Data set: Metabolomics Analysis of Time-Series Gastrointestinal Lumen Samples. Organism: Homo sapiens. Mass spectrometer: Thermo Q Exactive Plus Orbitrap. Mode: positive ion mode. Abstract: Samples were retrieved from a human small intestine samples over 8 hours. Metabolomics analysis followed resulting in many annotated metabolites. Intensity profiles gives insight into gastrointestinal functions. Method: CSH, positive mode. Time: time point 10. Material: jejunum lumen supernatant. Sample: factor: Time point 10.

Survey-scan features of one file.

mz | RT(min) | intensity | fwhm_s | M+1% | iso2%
397.2962 | 1.20 | 2.8e5 | 4 | - | -
192.1392 | 1.20 | 1.9e5 | 14 | - | -
539.3142 | 1.20 | 1.6e5 | 4 | - | -
538.4597 | 1.20 | 1.5e5 | 4 | - | -
502.3296 | 1.21 | 1.8e5 | 4 | - | -
441.3228 | 1.21 | 1.7e5 | 4 | - | -
503.3797 | 1.21 | 1.7e5 | 4 | - | -
478.2948 | 1.21 | 8.5e5 | 4 | 30 | -
187.0624 | 1.21 | 2.7e5 | 45 | - | -
590.4285 | 1.21 | 1.5e5 | 3 | - | -
279.1603 | 1.23 | 8.7e5 | 4 | 16 | -
324.2183 | 1.23 | 8.6e5 | 4 | 19 | -
442.3545 | 1.23 | 4.5e5 | 5 | 28 | -
458.3497 | 1.23 | 4.3e5 | 5 | 26 | -
502.3759 | 1.23 | 4.2e5 | 5 | - | -
546.4020 | 1.23 | 2.8e5 | 5 | 29 | -
422.3283 | 1.23 | 2.5e5 | 4 | 30 | -
486.3810 | 1.23 | 1.6e5 | 2 | - | -
301.1422 | 1.24 | 4.2e5 | 3 | 18 | -
220.9353 | 1.24 | 2.5e5 | 6 | - | -
278.8943 | 1.24 | 1.5e5 | 4 | - | -
419.2787 | 1.24 | 1.5e5 | 4 | - | -
226.9522 | 1.24 | 1.8e5 | 4 | - | -
440.3387 | 1.24 | 1.4e5 | 4 | - | -
258.2803 | 1.25 | 3.9e5 | 4 | 18 | -
247.2279 | 1.26 | 1.1e6 | 3 | 16 | -
264.2545 | 1.26 | 5.3e5 | 3 | 15 | -
472.3443 | 1.26 | 3.5e5 | 4 | 38 | -
269.2099 | 1.26 | 2.8e5 | 3 | - | -
196.1807 | 1.26 | 1.5e5 | 8 | - | -
364.3225 | 1.26 | 1.4e5 | 3 | - | -
292.2860 | 1.27 | 6.8e5 | 3 | 14 | -
291.2541 | 1.27 | 3.4e5 | 3 | - | -
336.3121 | 1.27 | 1.8e5 | 3 | - | -
139.1236 | 1.28 | 5.1e5 | 9 | - | -
214.1062 | 1.28 | 3.1e5 | 14 | - | -
308.2808 | 1.28 | 3.0e5 | 3 | - | -
136.5868 | 1.28 | 2.2e5 | 3 | - | -
672.4195 | 1.28 | 2.0e5 | 3 | 43 | -
592.3397 | 1.28 | 1.8e5 | 3 | - | -
